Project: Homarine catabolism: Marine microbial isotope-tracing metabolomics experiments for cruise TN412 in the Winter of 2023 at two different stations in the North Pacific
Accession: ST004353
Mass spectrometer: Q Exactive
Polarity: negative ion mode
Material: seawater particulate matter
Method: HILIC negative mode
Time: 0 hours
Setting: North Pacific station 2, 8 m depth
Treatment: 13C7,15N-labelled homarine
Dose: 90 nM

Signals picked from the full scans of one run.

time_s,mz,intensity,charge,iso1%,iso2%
926,178.062,1.1e5,-,-,-
926,78.918,9.7e4,-,-,-
926,215.009,7.7e4,-,-,-
926,151.039,5.6e4,-,-,-
927,111.055,4.0e5,-,-,-
927,120.019,1.8e5,-,-,-
927,185.083,1.2e5,-,-,-
927,154.965,8.6e4,-,-,-
927,115.050,5.9e4,-,-,-
928,97.040,3.7e5,-,-,-
928,166.054,1.8e5,-,-,-
928,256.877,1.1e5,-,-,-
928,115.014,1.0e5,-,-,-
928,94.040,9.0e4,-,-,-
928,95.979,6.7e4,-,-,-
928,151.070,6.0e4,-,-,-
928,99.055,4.8e4,-,-,-
928,69.016,4.7e4,-,-,-
929,199.073,6.3e4,-,-,-
930,115.039,7.4e4,-,-,-
930,97.003,7.3e4,-,-,-
931,88.003,4.1e4,-,-,-
932,131.060,4.9e4,-,-,-
932,157.011,4.5e4,-,-,-
933,162.078,9.9e4,-,-,-
934,88.987,3.9e5,-,-,-
934,96.969,2.3e5,-,-,-
934,85.040,6.5e4,-,-,-
934,152.034,5.5e4,-,-,-
934,192.077,4.8e4,-,-,-
934,253.085,4.5e4,-,-,-
935,128.967,1.5e5,-,-,-
935,268.899,5.4e4,-,-,-
936,132.983,4.2e5,-,-,-
936,112.039,1.0e5,-,-,-
936,64.018,4.9e4,-,-,-
936,187.081,4.2e4,-,-,-
936,108.027,3.9e4,-,-,-
937,125.035,2.9e5,-,-,-
937,187.062,2.4e5,-,-,-
937,152.046,2.0e5,-,-,-
937,104.024,1.7e5,-,-,-
937,84.019,1.6e5,-,-,-
937,79.029,1.6e5,-,-,-
937,166.062,1.5e5,-,-,-
937,138.030,1.5e5,-,-,-
937,117.020,1.4e5,-,-,-
937,140.046,1.4e5,-,-,-
937,108.039,1.3e5,-,-,-
937,147.030,1.3e5,-,-,-
937,137.046,1.2e5,-,-,-
937,193.073,1.0e5,-,-,-
937,210.908,9.9e4,-,-,-
937,200.057,9.5e4,-,-,-
937,126.030,7.7e4,-,-,-
937,149.054,7.5e4,-,-,-
937,176.057,7.2e4,-,-,-
937,129.091,7.1e4,-,-,-
937,211.074,6.6e4,-,-,-
937,146.046,6.6e4,-,-,-
937,71.013,6.4e4,-,-,-
937,115.050,6.2e4,-,-,-
937,122.054,6.2e4,-,-,-
937,149.083,6.2e4,-,-,-
937,109.003,6.0e4,-,-,-
937,123.067,6.0e4,-,-,-
937,237.089,5.9e4,-,-,-
937,92.013,5.1e4,-,-,-
937,80.024,4.8e4,-,-,-
937,96.032,4.8e4,-,-,-
937,100.998,4.5e4,-,-,-
937,127.014,4.2e4,-,-,-
938,214.081,9.7e4,-,-,-
938,72.008,9.6e4,-,-,-
938,141.066,7.0e4,-,-,-
938,61.027,6.6e4,-,-,-
938,124.059,6.4e4,-,-,-
938,129.030,6.4e4,-,-,-
938,226.073,6.1e4,-,-,-
938,240.089,4.4e4,-,-,-
938,153.030,4.2e4,-,-,-
938,181.072,4.2e4,-,-,-
939,194.930,1.6e5,-,-,-
939,135.067,1.6e5,-,-,-
939,151.062,1.3e5,-,-,-
939,210.078,1.3e5,-,-,-
939,165.041,6.7e4,-,-,-
939,148.062,6.6e4,-,-,-
939,123.038,6.4e4,-,-,-
939,218.068,6.3e4,-,-,-
939,139.062,5.6e4,-,-,-
939,190.081,5.6e4,-,-,-
939,182.056,5.2e4,-,-,-
939,176.065,4.5e4,-,-,-
939,181.051,4.2e4,-,-,-
939,158.055,4.2e4,-,-,-
940,191.057,1.1e5,-,-,-
941,61.036,9.7e4,-,-,-
941,256.877,5.3e4,-,-,-
941,61.005,4.3e4,-,-,-
